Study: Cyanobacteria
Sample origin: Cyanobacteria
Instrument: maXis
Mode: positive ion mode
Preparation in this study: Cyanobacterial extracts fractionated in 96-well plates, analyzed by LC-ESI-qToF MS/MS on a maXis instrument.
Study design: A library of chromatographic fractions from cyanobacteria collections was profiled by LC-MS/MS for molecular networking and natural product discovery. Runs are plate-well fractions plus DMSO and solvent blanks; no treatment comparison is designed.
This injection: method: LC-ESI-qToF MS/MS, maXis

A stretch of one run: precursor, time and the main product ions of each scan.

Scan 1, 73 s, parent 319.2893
msms = [(98.109,8),(121.912,5),(134.974,6),(147.953,17),(159.981,9),(162.973,100),(163.973,11),(163.997,12),(164.967,6),(176.977,6),(180.983,13),(184.027,6),(188.979,7),(192.108,5),(216.963,5),(240.022,9),(240.987,62),(242.977,13)]

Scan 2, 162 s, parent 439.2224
msms = [(143.027,10),(182.936,8),(188.911,10),(216.886,8),(230.907,7),(242.957,10),(268.882,9),(314.934,8),(325.912,7),(358.430,11),(363.090,9),(364.328,8),(377.048,7),(388.012,8),(395.076,8),(437.118,8),(437.234,100),(437.405,7)]

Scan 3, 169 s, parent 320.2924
msms = [(123.097,7),(134.925,9),(142.813,10),(145.067,10),(162.973,100),(163.061,10),(164.963,13),(180.979,17),(185.068,8),(185.868,8),(240.987,28),(241.117,9),(243.981,7),(257.121,10),(258.998,10),(281.154,10),(285.143,10),(318.202,9)]

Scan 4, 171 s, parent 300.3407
msms = [(140.140,100),(162.976,93),(179.960,57),(201.157,57),(213.166,55),(220.220,65),(221.114,65),(223.943,87),(228.100,62),(236.995,63),(240.986,93),(241.993,59),(245.233,62),(252.124,58),(262.021,55),(263.737,57),(287.068,55),(298.144,76)]

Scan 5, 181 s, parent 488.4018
msms = [(145.098,50),(175.116,54),(181.137,50),(213.128,43),(229.066,45),(230.998,49),(255.094,46),(259.024,51),(314.126,43),(336.050,58),(367.224,48),(384.758,54),(410.763,46),(413.265,100),(468.980,45),(470.282,57),(471.297,41),(486.302,44)]

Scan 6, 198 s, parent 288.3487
msms = [(102.087,46),(120.102,48),(144.096,48),(152.139,51),(152.949,100),(162.932,49),(167.985,80),(181.057,72),(183.106,67),(190.954,66),(206.002,66),(213.204,47),(220.936,61),(239.000,48),(244.256,51),(250.097,48),(258.110,69),(272.261,49)]

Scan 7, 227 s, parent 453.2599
msms = [(107.051,59),(162.918,48),(187.147,44),(203.140,51),(210.154,50),(217.106,66),(237.788,49),(239.160,100),(278.960,50),(280.264,46),(283.143,59),(339.942,63),(362.905,62),(363.842,48),(367.003,61),(405.216,66),(413.729,49),(442.783,52)]

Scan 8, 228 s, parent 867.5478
msms = [(133.978,6),(314.983,7),(329.258,6),(438.200,6),(453.166,100),(454.168,45),(455.167,24),(456.164,5),(457.118,5),(457.187,6),(507.757,6),(577.737,5),(598.289,5),(665.207,6),(682.819,6),(693.311,6)]

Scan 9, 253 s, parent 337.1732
msms = [(175.952,31),(179.962,100),(186.887,29),(221.996,24),(224.914,29),(237.130,22),(237.188,33),(237.958,38),(241.100,29),(247.122,24),(257.975,27),(258.280,23),(258.977,31),(259.282,46),(260.289,24),(261.142,23),(290.933,24),(299.171,29)]

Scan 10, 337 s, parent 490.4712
msms = [(104.106,97),(132.102,100),(221.140,58),(288.778,56),(288.919,78),(303.090,43),(309.194,50),(323.246,46),(333.887,48),(366.151,50),(376.869,61),(391.109,46),(401.162,54),(405.169,53),(412.853,76),(418.488,46),(442.185,44),(488.405,54)]

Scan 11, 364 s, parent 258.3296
msms = [(114.024,25),(118.093,38),(147.953,25),(155.133,25),(162.973,34),(173.981,26),(176.005,25),(188.110,25),(197.975,30),(208.101,31),(211.030,32),(214.942,26),(226.151,25),(228.131,29),(243.165,29),(243.209,30),(256.261,25),(256.298,100)]

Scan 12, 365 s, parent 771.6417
msms = [(133.089,85),(217.083,73),(226.951,89),(377.189,73),(424.900,76),(468.819,79),(499.956,60),(523.280,89),(565.186,79),(630.775,61),(632.731,77),(638.853,89),(646.309,81),(660.082,61),(678.275,74),(699.775,84),(701.302,100),(759.473,74)]

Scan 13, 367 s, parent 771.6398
msms = [(204.983,89),(226.953,94),(237.111,85),(242.929,85),(283.972,83),(331.161,83),(356.275,100),(406.195,79),(420.232,79),(428.830,100),(430.199,81),(539.939,81),(599.489,81),(675.689,79),(696.723,87),(705.989,87),(735.716,89),(750.455,92)]

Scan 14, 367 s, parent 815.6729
msms = [(158.965,69),(242.920,88),(250.172,69),(262.215,79),(338.100,69),(369.184,62),(416.901,81),(432.104,79),(530.849,60),(554.796,64),(595.262,64),(678.843,66),(701.854,67),(734.604,100),(773.029,66),(785.863,62)]

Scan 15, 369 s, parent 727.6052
msms = [(115.050,77),(226.947,70),(244.127,75),(260.191,68),(324.011,82),(333.003,100),(371.217,70),(445.279,91),(480.759,70),(526.095,70),(532.813,72),(561.188,75),(566.788,91),(622.796,77),(641.418,81),(644.961,75),(671.396,70),(697.773,86)]

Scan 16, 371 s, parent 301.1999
msms = [(131.078,67),(162.975,93),(170.995,77),(171.870,64),(179.112,79),(194.926,61),(197.975,67),(217.946,66),(225.078,84),(225.890,70),(246.084,75),(258.275,100),(263.147,77),(266.921,61),(279.113,84),(289.068,75),(294.927,74),(299.215,79)]

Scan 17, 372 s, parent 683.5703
msms = [(148.001,60),(155.055,64),(203.177,64),(220.935,71),(246.119,84),(287.983,77),(301.142,100),(359.208,61),(371.152,69),(423.833,64),(581.745,73),(597.746,81),(598.325,61),(601.059,73),(613.249,64),(626.787,71),(659.349,66),(680.093,80)]

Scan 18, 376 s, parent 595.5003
msms = [(157.096,66),(158.968,59),(199.095,66),(214.111,64),(228.124,59),(232.085,73),(247.103,74),(258.903,63),(261.036,67),(347.165,84),(357.783,74),(373.021,60),(440.212,60),(461.811,69),(501.205,66),(509.274,100),(516.147,59),(546.799,64)]

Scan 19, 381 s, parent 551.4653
msms = [(95.080,32),(141.051,28),(167.029,32),(200.100,30),(273.108,30),(282.903,56),(287.875,31),(304.137,30),(313.164,33),(354.902,36),(396.876,36),(417.214,30),(431.244,30),(440.334,29),(465.248,100),(487.108,29),(531.382,28),(548.043,30)]

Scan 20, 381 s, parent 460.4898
msms = [(121.067,71),(129.955,78),(162.115,88),(191.064,69),(192.936,78),(230.101,86),(252.191,73),(301.868,96),(316.197,100),(344.867,80),(364.238,80),(380.916,73),(413.208,69),(420.179,76),(433.210,100),(441.855,73),(458.286,92)]

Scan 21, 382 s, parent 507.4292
msms = [(155.063,65),(177.025,55),(223.739,52),(234.160,54),(243.133,57),(260.930,70),(270.097,52),(289.078,51),(318.788,59),(335.948,72),(345.968,67),(381.178,100),(393.169,56),(421.211,52),(423.264,52),(441.934,51),(463.258,52),(505.187,55)]

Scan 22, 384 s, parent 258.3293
msms = [(111.078,84),(130.080,80),(133.061,75),(133.100,78),(133.900,89),(153.131,100),(162.970,75),(168.837,84),(173.083,96),(182.908,84),(189.157,69),(191.981,84),(197.110,85),(213.916,85),(219.094,76),(234.931,91),(244.050,71),(256.229,67)]

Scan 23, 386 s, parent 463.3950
msms = [(170.094,10),(185.074,11),(206.050,12),(238.063,10),(242.970,9),(259.128,11),(301.178,10),(307.042,11),(337.158,18),(376.791,10),(377.194,13),(385.744,12),(392.882,13),(397.801,12),(419.179,10),(441.304,12),(460.398,100),(461.403,72)]

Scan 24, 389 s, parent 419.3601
msms = [(122.057,79),(184.941,87),(219.052,74),(272.918,79),(290.885,74),(293.144,77),(308.869,75),(309.166,85),(342.867,74),(351.208,81),(354.273,75),(370.838,77),(371.306,100),(380.093,75),(409.241,75),(417.135,74),(417.227,89),(417.300,83)]

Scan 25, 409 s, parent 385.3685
msms = [(99.052,66),(101.949,60),(107.969,60),(175.121,71),(281.078,59),(305.050,78),(306.860,63),(307.122,62),(315.231,66),(331.799,57),(338.063,53),(362.750,60),(379.212,54),(380.861,62),(383.161,51),(383.256,100),(383.335,56)]

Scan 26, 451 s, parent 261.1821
msms = [(90.975,28),(128.088,35),(147.094,24),(165.054,22),(171.117,32),(185.033,28),(187.055,24),(191.972,22),(196.920,27),(219.002,35),(243.084,25),(251.833,24),(255.952,28),(258.275,58),(259.072,25),(259.128,28),(259.280,100)]

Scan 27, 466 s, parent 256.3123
msms = [(142.911,98),(167.140,85),(171.110,77),(189.056,100),(197.036,87),(202.988,81),(203.113,77),(211.146,92),(219.061,73),(236.083,98),(236.928,75)]

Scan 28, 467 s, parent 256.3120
msms = [(94.068,100),(110.913,82),(111.081,84),(116.105,95),(130.119,84),(134.959,82),(175.042,100),(184.979,100),(195.914,93),(196.081,91),(199.993,84),(200.097,82),(233.220,82)]

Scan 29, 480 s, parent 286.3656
msms = [(134.988,38),(149.156,48),(156.031,51),(193.045,36),(195.903,32),(206.885,43),(207.172,34),(210.843,41),(220.933,33),(228.155,35),(242.164,34),(243.231,40),(250.762,32),(257.248,35),(284.289,100),(284.332,84)]

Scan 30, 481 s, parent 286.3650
msms = [(61.901,49),(146.124,52),(155.195,58),(163.128,48),(164.978,48),(189.158,49),(190.163,57),(207.170,72),(220.934,100),(225.225,66),(240.890,58),(246.876,60),(247.004,54),(268.294,51),(269.308,60),(270.298,48),(282.259,53),(284.297,89)]

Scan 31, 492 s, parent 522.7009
msms = [(184.895,72),(229.151,70),(270.315,62),(289.909,62),(289.997,82),(294.928,69),(307.151,57),(320.861,62),(367.817,61),(394.881,61),(415.027,64),(445.322,64),(459.203,72),(477.272,62),(481.682,100),(519.300,64),(520.457,61)]

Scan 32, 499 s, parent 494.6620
msms = [(107.972,81),(144.076,76),(224.882,67),(238.054,84),(270.301,70),(271.900,63),(356.908,59),(365.132,60),(365.809,62),(366.148,71),(369.664,100),(383.917,76),(414.711,73),(415.242,65),(422.140,73),(424.282,62),(426.067,63),(458.381,57)]

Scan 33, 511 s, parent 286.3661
msms = [(98.975,35),(100.115,34),(127.144,33),(128.891,35),(152.986,45),(170.039,33),(171.941,31),(188.020,29),(197.133,43),(207.165,34),(223.876,31),(226.124,40),(243.134,32),(268.054,34),(284.190,32),(284.296,100),(284.338,41)]

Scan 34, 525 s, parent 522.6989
msms = [(214.074,49),(220.924,45),(247.176,76),(251.131,49),(270.318,100),(271.313,45),(284.886,50),(320.868,45),(335.067,49),(366.381,57),(403.362,63),(439.434,48),(439.947,57),(467.128,50),(483.160,65),(486.279,54),(496.687,61),(520.471,62)]

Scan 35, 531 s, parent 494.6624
msms = [(203.141,53),(205.117,55),(211.088,47),(226.948,81),(243.063,47),(280.306,82),(288.927,100),(292.909,52),(315.140,56),(322.374,58),(348.157,56),(351.264,71),(355.255,47),(430.923,51),(451.847,56),(453.325,48),(457.346,48),(491.198,49)]

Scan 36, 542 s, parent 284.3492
msms = [(97.109,77),(101.001,53),(143.103,72),(144.136,86),(149.129,73),(173.152,55),(178.870,55),(183.235,62),(185.120,53),(194.979,61),(227.140,58),(229.160,64),(233.957,58),(247.238,53),(253.121,53),(263.173,61),(263.225,57),(265.245,100)]

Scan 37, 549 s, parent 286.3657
msms = [(97.074,48),(158.958,40),(187.145,37),(216.184,39),(216.916,87),(233.844,41),(244.138,40),(247.874,41),(248.237,46),(284.293,100),(284.331,36)]

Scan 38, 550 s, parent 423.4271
msms = [(129.095,69),(145.948,53),(209.043,49),(220.939,49),(257.235,70),(266.763,51),(283.065,51),(284.825,47),(288.924,51),(289.929,47),(295.206,72),(316.690,56),(341.226,100),(354.165,72),(376.726,54),(382.242,61),(384.748,48),(423.427,99)]

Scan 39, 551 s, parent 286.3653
msms = [(125.066,64),(128.075,60),(220.933,100),(269.226,51),(284.328,33)]

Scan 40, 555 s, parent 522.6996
msms = [(138.919,81),(142.939,68),(194.116,60),(203.099,71),(205.919,64),(212.128,66),(270.314,98),(271.320,100),(320.865,71),(327.919,60),(331.746,60),(334.048,63),(339.145,60),(485.269,100),(494.383,63),(498.503,64),(499.436,61),(503.300,71)]

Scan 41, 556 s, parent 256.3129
msms = [(109.100,83),(140.912,66),(141.923,83),(151.143,84),(158.923,100),(161.141,84),(177.139,86),(180.225,78),(185.004,72),(197.022,69),(208.940,69),(214.917,69),(224.139,90),(238.256,93),(239.253,78),(239.872,76),(239.977,69),(241.122,93)]

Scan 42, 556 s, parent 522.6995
msms = [(192.178,49),(269.781,47),(270.319,68),(271.320,100),(320.867,40),(337.853,44),(375.842,41),(384.842,53),(387.807,37),(400.378,36),(437.313,36),(441.698,44),(442.301,37),(467.369,51),(481.250,36),(485.284,49),(520.281,38),(520.586,39)]

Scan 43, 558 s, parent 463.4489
msms = [(166.092,100),(177.023,92),(226.950,85),(269.205,70),(367.811,72),(385.233,81),(425.467,70),(442.163,75),(445.332,74),(461.276,53),(461.334,85)]

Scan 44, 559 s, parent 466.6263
msms = [(102.072,54),(163.115,53),(239.866,39),(242.282,44),(274.848,41),(330.247,42),(332.950,54),(333.012,47),(353.259,44),(400.318,43),(400.812,45),(421.364,41),(431.767,43),(442.233,48),(463.296,81),(463.769,100),(464.349,74),(464.786,52)]

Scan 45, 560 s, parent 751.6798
msms = [(97.027,52),(115.038,47),(163.143,49),(184.077,51),(285.107,49),(371.230,52),(393.329,57),(430.912,100),(469.265,56),(495.284,73),(497.313,89),(532.636,56),(567.806,53),(575.504,51),(664.605,49),(709.386,52),(712.000,56),(746.695,52)]

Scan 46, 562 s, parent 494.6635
msms = [(128.953,28),(130.017,24),(142.980,37),(158.965,23),(226.950,69),(242.282,100),(288.920,30),(294.926,34),(362.930,26),(381.294,40),(425.127,31),(429.224,30),(463.279,28),(473.095,26),(479.772,24),(488.186,30),(492.296,30),(492.552,30)]

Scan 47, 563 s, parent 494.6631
msms = [(158.808,25),(158.965,39),(226.950,100),(252.868,21),(266.273,21),(288.924,35),(310.260,21),(319.330,31),(341.201,21),(364.353,21),(366.712,25),(376.877,23),(385.246,27),(386.226,23),(411.125,25),(427.160,25),(449.259,22),(456.118,24)]

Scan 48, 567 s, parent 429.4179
msms = [(127.142,15),(133.087,21),(158.959,26),(217.107,21),(226.949,100),(232.134,16),(245.113,27),(271.116,21),(289.215,15),(293.914,17),(311.294,30),(360.228,18),(368.410,16),(370.747,18),(378.280,17),(413.270,15),(414.221,21),(427.398,17)]

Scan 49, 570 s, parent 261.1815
msms = [(135.048,53),(180.993,51),(199.137,57),(218.988,81),(225.121,56),(251.169,69),(258.283,60),(259.077,74),(259.119,100),(259.148,59),(259.282,61)]

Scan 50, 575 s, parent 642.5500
msms = [(188.102,28),(226.955,81),(276.160,41),(283.270,44),(284.254,35),(326.184,32),(328.885,31),(413.253,29),(437.146,34),(442.871,30),(484.845,37),(528.982,29),(533.325,31),(639.409,82),(639.945,36),(640.408,100),(640.439,66),(640.963,28)]

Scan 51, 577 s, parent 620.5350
msms = [(144.072,46),(158.968,42),(174.167,54),(226.955,67),(253.872,39),(337.114,51),(442.882,40),(487.329,46),(554.854,49),(556.773,40),(566.379,41),(609.408,49),(617.382,73),(617.429,49),(617.939,69),(618.419,100),(618.457,49),(618.929,44)]

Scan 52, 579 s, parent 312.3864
msms = [(107.970,48),(143.026,40),(189.021,39),(220.892,39),(224.133,52),(235.131,49),(239.250,52),(247.899,45),(249.186,47),(269.144,38),(278.865,44),(310.306,100)]

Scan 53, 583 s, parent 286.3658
msms = [(107.967,63),(123.115,63),(155.180,55),(156.833,65),(193.199,58),(220.937,100),(239.176,76),(241.041,58),(243.877,54),(260.128,56),(284.293,100)]

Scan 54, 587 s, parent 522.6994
msms = [(131.086,30),(184.883,49),(221.848,39),(252.871,32),(265.971,32),(270.318,100),(271.311,55),(343.145,34),(385.210,35),(388.856,39),(393.997,30),(412.470,41),(459.440,39),(478.670,31),(480.540,43),(505.934,30),(515.228,34),(520.577,30)]

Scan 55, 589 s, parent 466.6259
msms = [(151.036,61),(195.169,63),(207.126,55),(242.285,67),(243.259,76),(246.089,52),(346.982,61),(353.219,55),(379.129,69),(386.175,63),(463.302,49),(463.787,100),(464.304,37),(464.375,52)]

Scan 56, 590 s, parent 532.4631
msms = [(130.988,68),(166.082,73),(197.069,62),(221.131,70),(226.949,100),(349.287,77),(395.234,68),(395.701,73),(431.242,65),(447.337,70),(465.358,92),(521.380,73),(522.371,65),(524.379,82),(529.318,70),(529.357,80),(529.555,72),(529.876,80)]

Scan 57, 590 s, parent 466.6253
msms = [(145.096,48),(158.969,49),(237.287,46),(240.267,55),(242.284,61),(253.885,47),(270.220,53),(312.075,80),(400.971,66),(403.310,54),(410.371,45),(411.819,51),(427.152,49),(443.251,47),(463.358,46),(463.776,100),(464.302,57),(464.787,52)]

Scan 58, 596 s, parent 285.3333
msms = [(97.062,77),(97.102,100),(103.071,75),(111.083,86),(117.085,75),(126.101,92),(149.134,70),(153.824,70),(163.151,72),(195.168,69),(199.131,69),(201.180,84),(207.132,73),(230.872,73),(243.885,70),(274.192,84),(283.185,72),(285.336,75)]

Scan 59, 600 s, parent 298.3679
msms = [(135.052,62),(165.160,57),(184.888,100),(185.891,48),(200.200,60),(220.126,54),(227.957,73),(233.918,58),(250.895,67),(252.872,95),(254.997,63),(257.238,64),(257.258,52),(257.991,50),(258.275,51),(295.288,46),(295.777,56),(296.188,49)]

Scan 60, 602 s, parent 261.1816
msms = [(155.108,69),(171.858,100),(173.105,64),(180.942,60),(198.951,74),(220.102,74),(259.133,86),(259.214,64)]

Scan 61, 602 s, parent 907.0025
msms = [(226.951,100),(259.198,20),(268.847,20),(295.137,19),(398.321,20),(424.884,17),(430.918,35),(463.843,17),(522.599,20),(540.274,24),(634.878,25),(636.888,17),(686.635,21),(700.545,17),(702.861,18),(770.861,19),(777.536,33),(841.500,22)]

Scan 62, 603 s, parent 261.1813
msms = [(120.921,94),(186.080,72),(190.974,100),(207.132,76),(232.168,98),(258.917,74),(259.186,83),(259.211,68),(259.276,80)]

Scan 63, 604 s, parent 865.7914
msms = [(158.961,51),(226.950,85),(304.907,59),(320.865,53),(362.158,53),(388.867,60),(458.831,60),(459.854,50),(515.288,51),(540.864,62),(583.263,58),(584.271,60),(660.029,55),(731.861,53),(798.490,65),(863.495,100),(863.545,72),(863.683,51)]

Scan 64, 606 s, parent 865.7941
msms = [(158.960,63),(183.068,60),(226.954,96),(265.968,65),(268.965,61),(277.220,64),(311.204,63),(316.195,58),(389.839,61),(391.851,60),(430.916,85),(533.280,71),(575.372,60),(580.870,67),(651.837,65),(702.868,68),(861.674,100),(863.501,75)]

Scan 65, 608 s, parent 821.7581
msms = [(124.117,39),(158.963,31),(203.058,29),(226.949,100),(234.992,31),(262.924,29),(265.956,30),(281.893,31),(298.032,33),(362.921,42),(449.354,31),(525.393,34),(548.863,33),(686.815,30),(707.412,32),(759.044,31),(787.018,37),(818.507,34)]

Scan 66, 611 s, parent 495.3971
msms = [(103.039,14),(158.969,14),(172.859,13),(207.120,16),(226.950,100),(242.282,21),(270.312,13),(274.799,13),(294.934,18),(316.053,15),(319.796,15),(321.371,14),(359.873,13),(362.926,28),(419.255,19),(429.966,13),(450.014,16),(493.313,15)]

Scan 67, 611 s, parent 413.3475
msms = [(186.224,25),(189.012,37),(189.086,28),(242.279,34),(283.259,34),(289.086,33),(301.140,30),(355.076,25),(371.158,46),(384.799,26),(393.755,34),(404.001,28),(410.470,100),(411.303,48),(411.470,86)]

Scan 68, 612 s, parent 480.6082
msms = [(153.124,51),(184.896,70),(191.219,73),(205.120,63),(229.227,73),(243.945,73),(256.262,100),(284.299,46),(288.931,64),(295.934,50),(342.370,64),(378.300,60),(413.335,76),(425.168,87),(441.284,71),(460.497,70),(477.307,63),(478.496,93)]

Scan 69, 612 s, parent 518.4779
msms = [(46.904,14),(226.948,13),(249.066,18),(251.068,16),(270.318,27),(305.128,46),(306.129,33),(315.685,16),(341.204,16),(361.194,79),(362.195,46),(413.735,16),(417.255,26),(418.261,16),(419.255,15),(473.315,100),(474.319,33),(516.368,21)]

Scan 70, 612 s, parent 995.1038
msms = [(111.050,7),(226.961,22),(227.951,7),(437.134,7),(473.320,13),(475.518,7),(518.384,12),(522.594,100),(522.658,13),(523.547,6),(523.597,64),(524.603,10),(603.527,8),(685.483,7),(702.690,7),(932.253,7),(948.204,8),(948.780,9)]

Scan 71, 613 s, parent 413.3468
msms = [(138.076,17),(158.966,17),(186.879,20),(245.175,19),(283.256,19),(301.139,64),(354.281,24),(371.154,36),(390.186,19),(393.278,20),(410.469,84),(410.766,21),(411.097,17),(411.277,24),(411.304,46),(411.383,20),(411.427,19),(411.474,100)]

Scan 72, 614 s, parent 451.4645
msms = [(165.024,41),(226.951,74),(265.980,48),(304.052,42),(337.206,41),(371.177,47),(410.213,68),(413.270,100),(414.271,40),(415.251,66),(419.760,38),(420.180,41),(431.349,43),(449.277,41)]

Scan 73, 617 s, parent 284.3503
msms = [(183.098,70),(192.871,67),(200.977,55),(216.923,52),(239.158,82),(241.871,63),(266.284,100)]

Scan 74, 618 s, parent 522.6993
msms = [(184.885,50),(200.059,27),(242.283,32),(244.942,32),(270.314,100),(287.142,27),(320.858,41),(321.865,30),(381.952,30),(388.858,45),(445.308,27),(480.510,69),(481.521,38),(492.290,28),(500.955,30),(515.328,32),(520.563,30),(521.096,28)]
